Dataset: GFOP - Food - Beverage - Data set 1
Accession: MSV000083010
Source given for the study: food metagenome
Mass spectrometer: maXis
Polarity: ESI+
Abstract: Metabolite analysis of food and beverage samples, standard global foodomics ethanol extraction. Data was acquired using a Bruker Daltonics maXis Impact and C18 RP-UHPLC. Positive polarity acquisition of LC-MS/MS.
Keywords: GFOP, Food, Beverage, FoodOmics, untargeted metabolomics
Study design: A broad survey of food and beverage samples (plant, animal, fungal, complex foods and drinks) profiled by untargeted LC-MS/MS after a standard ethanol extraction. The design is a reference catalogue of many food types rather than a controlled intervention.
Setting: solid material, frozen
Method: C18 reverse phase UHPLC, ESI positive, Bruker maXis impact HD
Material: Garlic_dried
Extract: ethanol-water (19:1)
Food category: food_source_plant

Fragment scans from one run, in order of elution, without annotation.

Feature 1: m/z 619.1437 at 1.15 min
(289.9433, 7%) (290.9276, 4%)
(329.0486, 4%) (331.9554, 10%)
(333.9486, 4%) (347.0581, 18%)
(351.9602, 9%) (352.9469, 3%)
(353.9572, 4%) (373.9620, 4%)
(391.9756, 3%) (393.9715, 17%)
(413.9784, 13%) (415.9735, 15%)
(455.9874, 21%) (457.9825, 5%)
(475.9943, 20%) (477.9902, 34%)
(478.9780, 3%) (540.0056, 100%)
(541.0090, 8%) (558.0161, 32%)

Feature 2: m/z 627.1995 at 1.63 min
(240.0545, 7%) (333.0794, 7%)
(334.0799, 7%) (351.0868, 59%)
(352.0948, 8%) (369.1011, 6%)
(457.9900, 4%) (462.1164, 5%)
(477.9914, 4%) (541.0098, 5%)
(542.0084, 11%) (560.0200, 4%)
(623.0344, 9%) (624.0325, 100%)
(625.0378, 20%) (627.1993, 9%)

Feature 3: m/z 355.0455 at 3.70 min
(73.0124, 15%) (74.0251, 16%)
(84.0452, 46%) (102.9682, 9%)
(103.9753, 27%) (105.9781, 10%)
(120.0114, 6%) (130.0505, 64%)
(136.9550, 67%) (138.9528, 7%)
(151.9837, 100%) (152.9863, 8%)
(153.9769, 5%) (168.0547, 6%)
(171.9874, 5%) (173.0954, 6%)
(176.0383, 28%) (186.0206, 10%)
(188.0388, 31%) (204.0766, 10%)
(232.0282, 12%) (250.0665, 8%)

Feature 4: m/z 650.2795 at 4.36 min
(127.0384, 7%) (145.0478, 10%)
(163.0598, 6%) (253.1978, 19%)
(263.0615, 9%) (271.2065, 14%)
(353.0913, 13%) (363.0573, 9%)
(366.1331, 10%) (381.0652, 5%)
(405.0718, 6%) (415.3223, 6%)
(423.0847, 9%) (433.2582, 7%)
(525.1089, 9%) (543.1348, 7%)
(560.2487, 11%) (560.7495, 7%)
(569.2483, 8%) (585.1325, 47%)
(586.1402, 10%) (650.2823, 100%)

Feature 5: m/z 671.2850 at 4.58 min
(145.0522, 7%) (253.1948, 14%)
(271.2049, 16%) (284.0656, 16%)
(321.0471, 6%) (365.0944, 6%)
(374.0928, 32%) (415.3073, 7%)
(423.0809, 6%) (465.0908, 9%)
(560.2490, 7%) (567.1278, 7%)
(581.2581, 13%) (581.7609, 10%)
(585.1251, 9%) (590.2638, 8%)
(627.1440, 44%) (628.1407, 11%)
(663.3055, 6%) (671.2877, 100%)

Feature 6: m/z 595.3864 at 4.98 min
(97.0654, 5%) (167.0734, 8%)
(191.0657, 5%) (253.1969, 38%)
(254.1961, 7%) (271.2070, 100%)
(272.2088, 9%) (289.2166, 22%)
(290.2183, 7%) (433.3324, 19%)
(434.3348, 7%) (595.3815, 7%)

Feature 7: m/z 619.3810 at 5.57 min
(269.9384, 4%) (287.9510, 3%)
(289.9414, 6%) (291.9389, 4%)
(331.9537, 9%) (333.9501, 4%)
(349.9646, 3%) (351.9606, 8%)
(353.9553, 3%) (393.9706, 18%)
(395.9619, 3%) (413.9771, 13%)
(415.9720, 13%) (455.9889, 13%)
(457.9864, 5%) (475.9947, 22%)
(477.9905, 40%) (540.0061, 100%)
(541.0080, 9%) (558.0176, 39%)
(601.3693, 7%) (619.3815, 25%)

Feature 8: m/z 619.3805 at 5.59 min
(287.9482, 3%) (289.9430, 4%)
(290.9289, 3%) (309.9525, 3%)
(329.9551, 3%) (331.9540, 11%)
(333.9491, 3%) (351.9598, 6%)
(353.9527, 4%) (373.9667, 3%)
(393.9721, 19%) (395.9669, 4%)
(413.9774, 13%) (415.9725, 13%)
(455.9886, 16%) (457.9818, 5%)
(475.9947, 21%) (477.9893, 38%)
(540.0062, 100%) (541.0088, 8%)
(558.0175, 34%) (619.3837, 8%)

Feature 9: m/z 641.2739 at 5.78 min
(253.1973, 9%) (254.0563, 14%)
(263.0585, 17%) (272.0626, 6%)
(344.0823, 18%) (363.0550, 6%)
(404.1047, 57%) (405.1103, 5%)
(423.0829, 6%) (425.1151, 27%)
(434.1218, 11%) (560.2430, 5%)
(585.1312, 6%) (602.0192, 10%)
(641.2741, 100%)

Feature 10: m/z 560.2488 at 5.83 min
(158.9976, 3%) (191.0411, 5%)
(242.0551, 3%) (253.1927, 11%)
(254.2057, 4%) (263.0601, 30%)
(272.0646, 6%) (279.0396, 11%)
(283.2369, 4%) (323.0806, 7%)
(344.0892, 10%) (353.0917, 32%)
(363.0615, 10%) (381.0701, 7%)
(405.0723, 4%) (423.0805, 11%)
(441.0947, 4%) (453.0871, 6%)
(479.2237, 4%) (525.1143, 5%)
(543.1202, 5%) (560.2485, 100%)

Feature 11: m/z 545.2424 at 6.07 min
(158.9970, 7%) (326.1748, 4%)
(335.1774, 10%) (381.0714, 4%)
(398.1921, 21%) (398.7039, 9%)
(399.1981, 8%) (423.0768, 5%)
(464.2161, 10%) (479.2216, 35%)
(479.7278, 15%) (480.2250, 8%)
(531.3107, 6%) (545.2428, 100%)

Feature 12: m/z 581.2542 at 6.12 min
(159.1138, 4%) (191.0378, 5%)
(203.0402, 4%) (212.0455, 11%)
(219.0188, 6%) (221.0494, 5%)
(253.1940, 14%) (261.0291, 8%)
(271.2057, 7%) (279.0394, 6%)
(284.0646, 53%) (293.0653, 4%)
(303.0389, 7%) (321.0491, 6%)
(344.0869, 5%) (363.0599, 4%)
(365.0871, 11%) (374.0976, 38%)
(381.0718, 5%) (423.0806, 11%)
(465.0903, 9%) (581.2546, 100%)

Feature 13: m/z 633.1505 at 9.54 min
(223.0639, 3%) (224.0575, 1%)
(225.0590, 2%) (227.0395, 1%)
(268.9931, 1%) (283.0497, 1%)
(285.0071, 2%) (287.0100, 2%)
(299.0705, 1%) (300.0631, 1%)
(301.0592, 2%) (355.0740, 3%)
(356.0747, 1%) (357.0701, 4%)
(358.0707, 2%) (359.0276, 1%)
(361.0251, 1%) (373.1014, 2%)
(374.0940, 1%) (633.1506, 100%)

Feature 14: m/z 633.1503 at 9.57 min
(224.0686, 5%) (299.0573, 7%)
(301.0605, 5%) (355.0747, 7%)
(357.0627, 8%) (633.1478, 100%)

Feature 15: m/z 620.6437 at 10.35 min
(269.9404, 4%) (289.9490, 4%)
(291.9354, 3%) (329.9576, 4%)
(331.9542, 11%) (351.9592, 9%)
(353.9526, 4%) (373.9631, 5%)
(391.9732, 4%) (393.9710, 20%)
(413.9789, 14%) (415.9755, 13%)
(455.9875, 19%) (457.9823, 5%)
(475.9933, 19%) (477.9898, 32%)
(478.9875, 5%) (493.9998, 3%)
(540.0062, 100%) (541.0095, 12%)
(558.0170, 35%) (559.0222, 5%)

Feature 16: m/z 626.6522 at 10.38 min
(190.9035, 13%) (208.9125, 3%)
(394.9736, 3%) (415.9824, 3%)
(417.9686, 3%) (456.9899, 4%)
(477.9904, 4%) (478.9900, 9%)
(540.0039, 6%) (541.0073, 20%)
(559.0145, 6%) (560.0176, 4%)
(622.0351, 3%) (623.0303, 100%)
(624.0367, 69%) (625.0364, 10%)

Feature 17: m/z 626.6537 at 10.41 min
(190.9015, 12%) (284.8132, 4%)
(331.9525, 3%) (332.9607, 4%)
(394.9739, 5%) (415.9679, 5%)
(477.9934, 7%) (478.9893, 5%)
(540.0131, 6%) (541.0079, 18%)
(542.0069, 4%) (559.0130, 9%)
(622.0328, 5%) (623.0303, 100%)
(624.0344, 65%) (625.0319, 9%)

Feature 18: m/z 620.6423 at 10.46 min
(284.8149, 3%) (287.9479, 3%)
(289.9453, 5%) (291.9393, 4%)
(329.9555, 3%) (331.9544, 8%)
(333.9491, 3%) (349.9656, 3%)
(351.9603, 7%) (353.9549, 7%)
(373.9680, 4%) (393.9702, 18%)
(413.9777, 12%) (415.9736, 15%)
(455.9860, 19%) (457.9817, 5%)
(475.9946, 20%) (477.9907, 38%)
(478.9928, 3%) (540.0063, 100%)
(541.0091, 13%) (558.0177, 36%)

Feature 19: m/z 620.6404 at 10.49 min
(269.9384, 4%) (284.8149, 3%)
(289.9447, 4%) (291.9381, 4%)
(331.9553, 9%) (333.9510, 4%)
(351.9628, 8%) (353.9565, 4%)
(373.9622, 3%) (393.9709, 22%)
(395.9656, 4%) (413.9774, 15%)
(415.9734, 16%) (416.9586, 4%)
(455.9856, 19%) (457.9848, 6%)
(475.9942, 22%) (477.9897, 41%)
(478.9906, 5%) (540.0054, 100%)
(541.0109, 9%) (558.0169, 35%)

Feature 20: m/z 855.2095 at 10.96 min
(190.9007, 8%) (223.0641, 6%)
(281.0471, 3%) (285.0049, 3%)
(297.0828, 3%) (299.0628, 2%)
(300.0618, 7%) (301.0558, 2%)
(344.7731, 2%) (355.0704, 11%)
(356.0706, 10%) (357.0702, 9%)
(358.0659, 3%) (359.0304, 5%)
(360.0316, 4%) (361.0287, 5%)
(371.1005, 8%) (372.0999, 4%)
(373.0953, 4%) (430.0912, 2%)
(431.0918, 4%) (855.2075, 100%)

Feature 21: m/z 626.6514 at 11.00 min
(190.9005, 9%) (393.9747, 5%)
(415.9780, 5%) (478.9895, 6%)
(540.0038, 5%) (541.0082, 16%)
(559.0283, 6%) (623.0325, 100%)
(624.0325, 57%) (625.0281, 6%)

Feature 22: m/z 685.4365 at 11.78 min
(158.9613, 4%) (216.9247, 2%)
(226.9588, 1%) (685.4372, 100%)

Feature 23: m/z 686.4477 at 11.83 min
(90.9781, 4%) (158.9624, 3%)
(216.9292, 4%) (226.9522, 3%)
(670.7917, 6%) (671.1108, 3%)
(671.7338, 4%) (686.4491, 100%)

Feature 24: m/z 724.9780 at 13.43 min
(582.0081, 3%) (602.0272, 5%)
(637.9518, 2%) (663.9524, 3%)
(681.9578, 6%) (683.9622, 3%)
(701.9602, 100%) (702.9578, 13%)
(703.9587, 44%) (704.9667, 6%)
(711.9557, 12%) (713.9557, 7%)
(724.9756, 4%)

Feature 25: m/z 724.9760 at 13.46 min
(563.7167, 4%) (582.0182, 9%)
(602.0212, 3%) (622.0286, 11%)
(637.9498, 4%) (681.9541, 15%)
(683.9396, 8%) (701.9598, 100%)
(702.9652, 23%) (703.9597, 40%)
(704.9595, 5%) (711.9606, 20%)
(712.9634, 3%) (713.9620, 6%)
(724.9701, 7%)
